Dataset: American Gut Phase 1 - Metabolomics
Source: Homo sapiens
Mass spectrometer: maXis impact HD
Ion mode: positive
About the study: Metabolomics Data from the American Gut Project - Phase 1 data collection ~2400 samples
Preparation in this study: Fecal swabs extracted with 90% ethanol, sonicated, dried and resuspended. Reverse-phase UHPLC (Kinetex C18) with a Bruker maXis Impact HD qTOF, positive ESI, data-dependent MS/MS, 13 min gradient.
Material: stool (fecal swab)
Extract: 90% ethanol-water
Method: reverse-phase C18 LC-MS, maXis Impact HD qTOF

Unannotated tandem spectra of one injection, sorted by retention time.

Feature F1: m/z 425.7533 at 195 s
87.0419/29,89.0584/100,133.0845/38,155.0983/20,166.0914/32,177.1107/30,188.1028/46,199.1248/23,210.1159/37,221.1378/26,232.1280/26,254.1455/20,265.1593/21,276.1572/20,406.2542/17,417.2412/60,417.7466/24,418.2468/20

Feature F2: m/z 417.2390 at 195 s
89.0574/100,133.0845/28,144.0751/40,147.0768/10,155.0943/10,166.0879/18,175.0924/12,177.1117/67,188.1039/40,188.8659/9,210.1139/15,226.9561/11,265.1611/10,275.0697/13,313.2065/11,395.2667/15,406.2660/11,417.2441/21

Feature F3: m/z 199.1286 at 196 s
85.1045/10,128.9543/6,146.9534/9,157.9967/13,175.0719/5,176.9711/5,181.1176/5,182.9173/5,185.8050/6,199.1283/100

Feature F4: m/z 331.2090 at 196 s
135.0822/1,151.0753/2,201.0455/2,225.9367/2,239.0856/1,244.8915/2,256.9276/3,259.9254/2,265.0490/2,279.1577/1,285.1178/1,295.1804/1,308.9025/2,318.9069/2,329.0467/2,329.1353/3,329.1941/13,331.2080/100

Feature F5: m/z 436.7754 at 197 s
80.0551/9,89.0584/90,133.0844/100,144.0771/19,155.0991/12,177.1101/52,188.1026/15,199.1247/28,210.1186/10,221.1398/19,232.1309/13,243.1504/24,265.1607/10,309.1921/16,406.2477/14,428.2711/13,428.7663/8,435.2170/23

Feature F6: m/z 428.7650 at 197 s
80.0552/41,87.0401/9,89.0580/100,90.0613/7,95.0483/6,102.0680/27,131.0683/8,133.0840/81,146.0932/18,155.0996/24,177.1111/49,190.1222/8,221.1329/14,239.1155/8,239.1469/9,243.1432/9,265.1678/7,309.1887/7

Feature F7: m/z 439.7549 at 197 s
89.0583/97,90.0611/13,117.0876/11,124.0827/17,131.0667/13,133.0843/100,144.0769/29,146.0321/9,155.0979/14,166.0886/31,177.1124/46,188.1039/14,199.1191/10,210.1077/22,221.1392/14,232.1275/34,243.1505/9,254.1351/10

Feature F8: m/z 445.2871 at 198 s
80.0528/14,89.0578/95,133.0849/100,144.0793/20,166.0912/27,177.1118/54,188.1002/14,199.1250/17,210.1183/15,221.1354/44,254.1400/27,293.1434/13,428.2650/20,436.7687/16,437.2729/22,439.2543/42,439.7553/16,443.2430/19

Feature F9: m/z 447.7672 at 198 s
89.0585/100,133.0834/70,144.0740/37,166.0900/69,177.1104/41,188.1024/39,193.0514/20,199.1216/14,210.1166/41,221.1340/19,232.1316/23,243.1520/14,276.1514/15,417.2397/12,428.2556/17,439.2527/29,439.7520/39,447.7663/16

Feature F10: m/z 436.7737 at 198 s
80.0537/18,89.0573/86,90.0620/14,102.0666/38,107.0709/13,124.0807/22,133.0842/100,134.0901/31,164.1051/11,166.0877/22,177.1106/58,199.1207/24,208.1463/11,221.1437/11,261.1329/14,265.1685/22,330.0280/12,435.2240/26

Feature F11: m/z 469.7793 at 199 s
89.0582/48,133.0852/90,166.0875/23,175.0979/11,177.1127/75,188.1036/46,199.1224/11,210.1152/42,221.1396/38,222.1416/12,232.1275/21,243.1450/11,254.1444/14,276.1552/16,298.1803/17,320.1823/12,458.7874/42,461.2637/100

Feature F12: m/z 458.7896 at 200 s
80.0571/6,87.0420/8,89.0577/88,124.0832/9,133.0841/100,144.0747/12,166.0878/27,168.1031/6,177.1115/40,188.1018/15,199.1238/13,221.1388/13,239.1507/6,243.1493/18,265.1611/12,309.1888/6,450.2810/10,457.2310/33

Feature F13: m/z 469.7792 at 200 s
89.0578/66,90.0616/12,133.0853/100,177.1099/28,188.1052/21,189.0411/10,210.1145/26,221.1372/24,232.1245/12,254.1448/16,263.1376/10,265.1613/15,450.2787/17,459.2881/10,461.2682/48,461.7664/44,462.2716/17,467.8032/13

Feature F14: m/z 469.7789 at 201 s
89.0582/88,133.0845/96,144.0741/21,166.0880/45,177.1081/44,188.1041/43,210.1181/54,221.1355/19,232.1301/35,254.1409/30,265.1664/20,298.1631/21,439.2526/16,450.2765/41,458.7889/52,459.2408/15,461.2638/100,461.7727/69

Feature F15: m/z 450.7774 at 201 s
87.0438/17,89.0581/79,102.0659/36,111.0719/11,124.0785/45,131.0683/18,133.0840/100,151.0682/9,164.1122/10,177.1117/38,188.0753/9,199.1254/21,221.1358/25,231.1136/9,243.1468/13,265.1698/18,277.0996/9,384.2455/10

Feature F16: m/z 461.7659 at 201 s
80.0525/14,89.0587/83,124.0800/23,133.0829/100,134.0919/16,144.0766/42,149.0215/17,155.0956/15,166.0894/29,177.1128/58,179.0417/14,188.0761/21,188.1034/74,199.1226/23,221.1358/57,232.1310/44,243.1587/13,298.1754/15

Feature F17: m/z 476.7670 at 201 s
89.0581/100,103.0393/74,133.0852/54,147.0657/35,173.0764/31,175.0950/94,188.1031/65,191.0917/35,210.1201/53,217.1097/31,243.1506/46,254.1372/37,277.9582/35,468.2592/33,468.7614/60,474.2832/33,475.1976/32,476.7676/47

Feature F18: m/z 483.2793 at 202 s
87.0426/9,89.0580/100,90.0627/15,133.0833/100,144.0749/13,155.0953/11,164.1019/14,166.0878/25,177.1106/50,188.1026/8,199.1241/18,221.1331/17,222.1361/9,243.1504/13,254.1429/7,265.1653/15,472.7834/15,483.2782/12

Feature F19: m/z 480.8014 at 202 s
89.0584/100,90.0619/10,133.0841/69,144.0763/11,146.0933/10,149.0231/10,155.0954/9,177.1117/47,188.1045/16,210.1120/14,221.1383/26,232.1247/14,243.1535/19,283.1719/9,327.1940/8,353.2176/10,479.1892/8,479.2499/38

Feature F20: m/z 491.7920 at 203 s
89.0585/100,133.0851/78,144.0756/17,166.0898/26,177.1104/24,188.0997/26,193.0470/41,199.1256/13,232.1265/20,237.0748/24,265.1596/15,276.1581/16,349.1814/12,480.8070/31,483.2778/39,483.7781/20,484.2779/21,489.3212/12

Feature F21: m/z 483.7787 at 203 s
89.0586/87,90.0618/18,117.0906/21,133.0846/100,144.0822/9,166.0875/15,177.1127/59,178.1151/10,188.1012/23,199.1211/22,206.1078/9,210.1125/12,221.1375/15,232.1268/13,254.1367/16,279.1514/9,296.1800/10,450.7821/10

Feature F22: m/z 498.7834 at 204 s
89.0592/92,103.0362/24,133.0844/100,151.0674/19,166.0904/39,177.1109/40,179.1066/17,205.0209/19,210.1140/45,221.1360/57,222.1412/19,235.0075/21,265.1655/51,273.1681/18,331.0544/17,444.6877/22,496.8293/17,497.1967/89

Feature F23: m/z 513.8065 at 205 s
89.0590/83,117.0878/9,133.0843/100,166.0894/16,177.1106/46,188.1064/14,210.1165/31,232.1297/15,254.1387/21,276.1559/22,349.1841/10,494.3035/13,494.7964/15,495.3116/14,502.8090/12,505.2929/68,505.7997/15,513.8051/28

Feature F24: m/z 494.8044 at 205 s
87.0426/9,89.0582/98,90.0606/7,102.0663/16,117.0896/9,124.0813/15,133.0853/100,146.0909/19,147.0659/8,148.0644/6,155.0981/34,168.1044/14,175.0936/9,177.1100/83,178.1146/16,186.1146/7,199.1257/19,221.1396/49

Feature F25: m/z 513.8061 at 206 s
89.0577/68,107.0687/11,131.0674/14,133.0849/100,166.0916/22,177.1101/33,188.1028/34,210.1172/12,232.1292/15,274.1793/10,276.1540/22,494.3125/10,502.8183/19,505.2914/50,505.7824/20,505.8156/21,511.1819/13,513.8007/25

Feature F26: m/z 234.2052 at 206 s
88.0744/3,96.0111/6,103.0642/3,122.0807/5,123.0847/3,137.9599/5,160.0448/4,186.1876/35,187.1873/5,189.0177/3,211.9391/4,213.9144/4,214.1740/4,231.9307/3,232.1856/4,234.2038/100

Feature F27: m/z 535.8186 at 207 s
89.0595/70,124.0777/12,133.0837/100,155.0994/13,177.1160/22,188.0977/20,193.0508/39,232.1307/19,237.0724/14,243.1492/17,254.1412/19,276.1599/20,298.1694/13,519.2379/19,527.3092/40,527.8107/43,533.8376/21,535.8159/42

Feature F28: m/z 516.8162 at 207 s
80.0528/9,87.0424/13,89.0579/81,102.0667/8,111.0704/8,117.0879/9,124.0741/9,131.0686/11,133.0846/100,146.0968/14,155.0966/41,175.0992/8,177.1114/39,188.1039/8,199.1291/8,221.1379/31,243.1524/17,298.1622/10

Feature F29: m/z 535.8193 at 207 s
89.0581/100,133.0856/79,177.1123/57,193.0480/23,210.1161/34,221.1375/18,232.1262/31,237.0734/26,254.1411/45,276.1552/39,298.1721/19,320.1771/20,516.3150/20,524.8314/30,525.3282/32,527.3032/92,527.8094/68,535.8176/71

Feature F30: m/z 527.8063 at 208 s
89.0587/79,131.0675/9,133.0829/100,144.0771/12,166.0888/56,177.1113/58,188.1027/25,199.1201/13,200.0726/10,210.1134/27,221.1371/26,243.1529/13,265.1660/15,298.1660/14,353.2207/10,493.9296/10,517.3278/10,527.8029/10

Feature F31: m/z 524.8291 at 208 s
89.0584/89,124.0811/15,133.0842/100,147.0615/14,155.0990/41,166.0879/18,175.1061/15,177.1105/74,178.1177/18,188.1001/19,199.1250/36,219.1230/15,221.1362/24,230.1559/15,232.1322/16,235.1177/22,265.1633/13,523.2745/34

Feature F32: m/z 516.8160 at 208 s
89.0579/100,117.0892/9,133.0850/66,134.0854/12,135.0958/8,146.0929/12,155.1005/8,175.0950/11,177.1137/58,199.1198/13,212.1277/9,219.1066/7,219.1319/6,221.1319/18,239.1204/7,265.1765/8,450.7797/6,506.3035/6

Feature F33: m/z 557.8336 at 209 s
89.0591/43,133.0838/100,144.0737/22,177.1143/31,188.0994/13,210.1138/16,221.1403/12,232.1285/18,254.1383/13,276.1549/10,375.1967/12,546.8449/14,547.3356/15,549.3238/65,549.8196/19,555.3577/16,556.2142/11,557.8358/51

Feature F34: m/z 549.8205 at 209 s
87.0426/16,89.0580/67,103.0760/8,131.0675/14,133.0838/100,144.0744/30,166.0895/22,177.1116/41,188.1017/17,199.1219/12,210.1215/17,221.1388/20,232.1320/12,243.1528/8,254.1402/12,295.6911/9,318.2084/9,547.8477/7

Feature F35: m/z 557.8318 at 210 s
89.0583/67,133.0833/63,144.0772/20,145.0791/9,177.1112/39,188.1024/21,210.1113/19,254.1422/25,255.1477/9,276.1575/19,546.8373/26,547.3428/31,547.8266/9,549.3223/55,549.8268/22,550.3220/11,555.3521/16,557.8337/100

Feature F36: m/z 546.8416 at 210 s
80.0535/9,87.0412/8,89.0582/100,133.0842/69,144.0766/17,166.0898/12,177.1099/50,188.1033/17,199.1266/15,210.1165/22,221.1373/20,237.0757/12,265.1633/23,295.6951/11,298.1715/10,309.1931/10,353.2212/15,545.2817/32

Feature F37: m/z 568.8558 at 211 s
80.0537/10,89.0583/38,132.0980/6,133.0843/100,144.0651/9,146.0925/6,155.0979/7,166.0889/9,177.1113/54,199.1220/10,221.1338/12,239.1491/6,265.1612/11,415.2520/7,512.9547/7,547.3491/7,567.2133/8,567.2985/54

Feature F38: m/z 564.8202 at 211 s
89.0585/100,103.0676/13,124.0800/23,133.0837/55,146.0948/24,147.0640/22,155.0989/20,177.1102/41,178.1151/32,193.0482/18,221.1353/19,235.1165/15,237.0703/54,538.8238/15,553.8360/14,556.3110/15,562.3466/23,562.8441/15

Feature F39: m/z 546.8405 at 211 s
87.0439/14,89.0579/75,131.1174/10,133.0830/100,146.0922/19,166.0906/12,175.0984/10,177.1095/75,178.1121/9,188.0998/12,199.1287/17,202.9464/9,210.1157/16,221.1380/42,244.1620/10,302.6807/9,309.1912/14,538.3363/20

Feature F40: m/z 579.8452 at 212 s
89.0590/74,133.0843/49,144.0778/20,166.0897/13,177.1115/38,193.0488/27,210.1171/12,232.1355/28,237.0726/16,254.1445/30,563.2662/13,568.8505/30,569.3580/20,571.3333/70,571.8303/19,577.3627/20,577.8724/12,579.8400/100

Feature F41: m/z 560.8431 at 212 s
80.0537/8,89.0583/100,102.0658/11,124.0782/10,133.0853/61,134.0868/10,155.0974/19,177.1106/34,193.0448/9,199.1234/36,219.1231/7,221.1390/32,222.1406/9,237.0766/11,243.1534/20,265.1686/12,283.1754/7,287.1768/7

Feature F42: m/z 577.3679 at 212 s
87.0405/19,89.0585/100,133.0852/52,144.0737/34,177.1096/49,178.1131/24,188.1029/26,210.1121/25,221.1380/29,232.1356/17,254.1408/15,298.1682/24,463.1904/15,568.8522/45,571.3355/46,572.3266/19,574.7787/15,577.3647/56

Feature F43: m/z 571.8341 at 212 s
89.0583/65,90.0633/10,117.0850/17,133.0842/100,144.0761/24,166.0872/9,177.1120/31,188.1007/24,199.1241/10,210.1140/21,221.1377/16,254.1408/12,265.1613/17,276.1522/16,284.1548/10,568.8481/16,569.3630/12,571.8325/16

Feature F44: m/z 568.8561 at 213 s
87.0438/8,89.0576/47,102.0674/8,103.0357/20,131.0670/14,133.0849/100,144.0731/12,146.0932/12,147.0604/8,155.0973/10,177.1105/23,178.1138/8,199.1232/10,210.1217/9,243.1477/9,276.1537/16,560.8375/9,567.3033/43

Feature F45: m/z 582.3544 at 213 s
80.0534/12,87.0428/25,89.0581/92,102.0691/14,133.0844/100,134.0917/12,155.0966/8,164.1061/7,175.0942/8,177.1118/72,199.1254/45,221.1380/67,243.1509/30,265.1609/22,571.3195/8,571.8370/17,579.8403/28,580.3461/7

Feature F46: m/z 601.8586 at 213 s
87.0412/25,89.0585/76,133.0845/89,144.0773/20,166.0901/12,177.1109/30,188.1068/15,221.1412/15,254.1424/46,353.2179/12,590.8666/20,591.3727/15,593.3460/60,593.8447/24,594.3450/13,599.3841/23,599.8812/22,601.8597/100

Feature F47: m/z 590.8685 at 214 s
89.0584/100,107.0690/12,124.0779/12,133.0844/79,146.0908/11,155.0986/17,166.0882/34,175.0927/14,177.1120/63,188.1014/25,199.1228/20,221.1338/26,232.1264/10,243.1544/11,254.1467/20,296.1870/10,589.3165/66,590.8731/10

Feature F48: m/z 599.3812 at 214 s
80.0526/14,89.0590/58,111.0704/9,124.0833/9,133.0849/100,144.0736/16,166.0873/15,177.1106/39,188.1026/13,210.1119/15,221.1297/20,276.1457/10,342.1981/11,590.8638/23,591.3734/24,593.3469/59,597.3369/14,599.3806/31

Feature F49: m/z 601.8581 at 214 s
89.0578/100,131.0696/24,133.0841/96,144.0753/34,166.0896/36,177.1118/79,188.1031/19,210.0967/25,221.1401/22,232.1263/30,243.1533/20,254.1427/44,276.1515/25,309.1891/30,590.8660/29,593.3461/60,593.8458/54,594.3499/30

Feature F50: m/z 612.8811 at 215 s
80.0535/10,87.0432/16,89.0580/100,133.0852/74,144.0752/17,177.1115/42,188.1021/26,195.0907/9,199.0927/8,221.1385/26,232.1249/14,243.1531/27,254.1430/10,276.1516/15,593.3452/10,609.8746/9,611.3283/65,612.8836/16

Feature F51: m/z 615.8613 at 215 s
87.0428/17,89.0581/89,124.0807/17,133.0837/100,144.0760/16,155.0995/13,166.0902/22,177.1104/54,199.1235/34,221.1393/22,232.1276/16,243.1564/14,254.1451/14,265.1688/14,267.9403/14,612.8795/23,613.3499/17,615.8616/19

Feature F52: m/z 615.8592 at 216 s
89.0584/100,131.0675/16,133.0829/64,177.1087/67,188.0999/27,210.1116/17,212.9191/10,221.1334/13,245.1137/10,254.1419/20,285.9497/15,287.9445/20,353.2161/10,393.9692/15,455.9900/13,591.3693/14,613.3279/11,615.8678/14

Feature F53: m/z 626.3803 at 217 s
89.0584/20,117.0890/4,133.0838/23,177.1084/15,221.1384/9,227.9241/4,243.1508/3,243.9384/5,245.9359/5,456.9861/4,476.0000/4,541.0078/5,615.8565/3,622.0266/4,623.0336/100,623.8702/7,624.0322/29,624.3707/7

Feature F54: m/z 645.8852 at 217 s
89.0593/50,133.0834/66,144.0775/11,155.0980/14,177.1122/55,178.1126/17,221.1365/12,265.1602/16,361.7303/13,634.8950/24,635.3905/22,637.3828/32,637.8721/24,638.3779/14,643.4017/35,643.9076/12,644.0068/21,645.8920/100

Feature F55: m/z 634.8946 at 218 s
87.0409/20,89.0576/50,103.0382/10,133.0847/100,135.0882/11,177.1105/34,210.1160/16,221.1375/16,222.1484/12,265.1644/10,276.1534/15,309.1983/10,626.3862/14,631.3629/17,631.8510/10,633.2726/13,633.3431/60,634.8966/18

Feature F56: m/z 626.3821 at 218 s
89.0584/11,102.0666/4,133.0848/8,177.1115/12,188.1058/3,221.1386/7,245.9386/5,246.9232/4,289.9421/7,291.9388/4,311.9485/3,414.9763/5,539.9966/4,541.0103/12,559.0297/4,622.0296/5,623.0301/100,624.0328/28

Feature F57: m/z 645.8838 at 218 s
89.0587/99,131.0694/16,133.0850/100,166.0903/24,177.1066/41,199.1239/31,221.1336/25,274.1906/18,394.0388/17,634.8945/30,635.3900/23,637.3769/49,637.8795/42,643.2743/16,643.4131/44,643.9275/29,644.0156/37,645.8769/70

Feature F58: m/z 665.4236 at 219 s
87.0425/20,89.0580/61,124.0791/18,133.0838/73,144.0752/23,177.1122/100,193.0521/22,207.0925/18,243.1378/28,271.0975/18,419.2220/18,568.8624/19,603.9025/19,622.0123/23,656.9011/25,659.3992/42,659.8997/43,665.4167/63

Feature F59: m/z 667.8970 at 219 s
89.0579/26,124.0778/9,133.0833/40,177.1105/15,193.0454/8,221.1413/19,232.1296/12,295.6895/9,485.2934/6,656.9059/23,657.4210/13,657.9036/11,659.3806/21,659.8853/21,660.3805/14,665.4261/46,665.9379/11,667.9000/100

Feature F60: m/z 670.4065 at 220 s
89.0575/100,133.0829/100,135.0976/27,175.0955/31,177.1114/66,232.1254/16,243.1477/32,263.1478/32,265.1609/30,287.1859/16,297.1257/16,617.3742/17,659.3873/22,659.8860/23,667.3631/32,667.9001/70,668.4008/73,668.9016/52

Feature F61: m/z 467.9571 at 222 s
87.0442/17,89.0583/56,124.0795/14,133.0841/99,144.0767/63,147.0975/18,155.0989/22,166.0895/47,168.1065/13,177.1104/100,188.1040/24,199.1278/33,215.1269/55,221.1372/30,243.1502/15,283.1693/12,435.2632/30,437.2346/14

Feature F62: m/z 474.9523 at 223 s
80.0552/30,89.0586/100,124.0793/10,133.0845/55,144.0746/17,146.0928/8,151.0669/13,155.0980/21,166.0904/21,175.0864/8,177.1100/68,188.1037/16,221.1352/21,221.2634/8,243.1502/9,301.8098/7,472.1858/9,473.2297/8

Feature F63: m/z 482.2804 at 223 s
80.0523/31,89.0591/73,103.0364/15,117.0950/13,133.0854/100,144.0745/20,155.0966/34,159.1150/15,159.8006/14,177.1103/68,188.1040/19,199.1208/28,231.0876/12,241.1383/13,254.1380/15,276.1600/19,353.2097/18,477.2715/13

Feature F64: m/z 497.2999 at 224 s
80.0529/19,87.0416/13,89.0581/100,102.0688/14,124.0782/21,133.0849/72,144.0702/17,146.0907/14,155.0970/15,166.0883/63,177.1118/68,188.1030/54,199.1230/24,210.1164/15,221.1390/29,232.1300/27,243.1537/17,323.8501/13

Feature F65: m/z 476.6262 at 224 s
87.0432/22,89.0578/60,102.0673/22,111.0727/10,117.0877/7,133.0843/100,146.0945/18,155.0965/10,168.1051/14,174.0695/9,174.0934/9,177.1119/62,212.1297/9,216.1128/8,231.1075/14,262.1317/9,272.8260/10,350.3580/8

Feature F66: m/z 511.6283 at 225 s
80.0476/36,89.0577/97,133.0855/100,144.0767/56,155.0983/37,177.1086/61,188.1020/55,206.7810/25,210.1171/66,215.1328/76,221.1338/40,305.1727/27,323.8559/24,345.8661/22,497.2816/30,497.3130/26,502.6587/25,505.9532/30

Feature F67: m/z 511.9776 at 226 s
88.0434/12,89.0577/100,102.0690/60,124.0814/22,133.0860/65,144.0744/49,155.0999/24,166.0842/23,177.1121/63,215.1280/19,221.1365/30,232.1311/37,243.1541/26,254.1413/30,295.1646/13,303.1802/18,437.2497/16,479.2800/13

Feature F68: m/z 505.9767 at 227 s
80.0539/22,87.0438/11,89.0581/67,99.9860/7,102.0659/23,111.0711/8,124.0797/27,131.0683/10,133.0843/100,146.0926/20,155.0996/28,166.0878/10,168.1078/19,177.1110/57,188.1050/10,199.1246/14,210.1201/8,221.1387/19

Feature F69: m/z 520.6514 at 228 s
80.0535/34,87.0399/10,89.0577/63,117.0906/8,124.0774/20,133.0838/100,134.0872/12,146.0923/16,155.0970/39,166.0874/13,175.0936/9,177.1100/56,199.1237/25,221.1395/17,243.1475/14,254.1382/10,265.1705/18,283.1737/15

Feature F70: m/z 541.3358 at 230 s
80.0537/14,87.0431/22,89.0580/100,124.0781/34,133.0849/77,146.0910/21,166.0897/15,177.1108/60,188.1028/14,199.1224/24,210.1132/30,215.1288/23,221.1358/38,232.1325/16,254.1422/23,309.1959/19,466.1662/15,499.9020/15

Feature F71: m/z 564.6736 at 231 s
80.0527/12,89.0584/100,124.0775/22,131.0687/8,133.0848/70,136.9273/7,144.0782/10,155.0942/13,166.9495/8,168.1069/10,171.0584/9,177.1108/73,188.1004/13,199.1183/9,221.1370/33,234.1470/10,309.1701/11,562.3060/10

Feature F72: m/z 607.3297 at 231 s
104.0399/8,133.0790/6,166.0860/8,193.0435/7,204.0703/9,263.1706/6,273.1182/8,303.1589/5,305.0602/6,307.0168/7,395.1330/6,527.2479/6,544.3296/7,569.0707/5,586.0077/6,591.9866/6,603.7819/6,607.3286/100

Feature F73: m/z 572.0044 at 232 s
89.0584/100,117.0904/11,122.0624/11,124.0794/36,133.0835/54,144.0746/19,146.0911/10,155.0967/14,164.1058/11,172.9677/9,177.1110/56,200.9482/10,221.1414/34,243.1487/12,265.1621/11,307.1898/10,310.1951/12,568.3163/10

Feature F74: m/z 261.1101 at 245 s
88.0742/6,131.9265/4,155.1424/6,156.9703/9,170.0586/4,242.2006/4,244.1691/6,261.1100/100
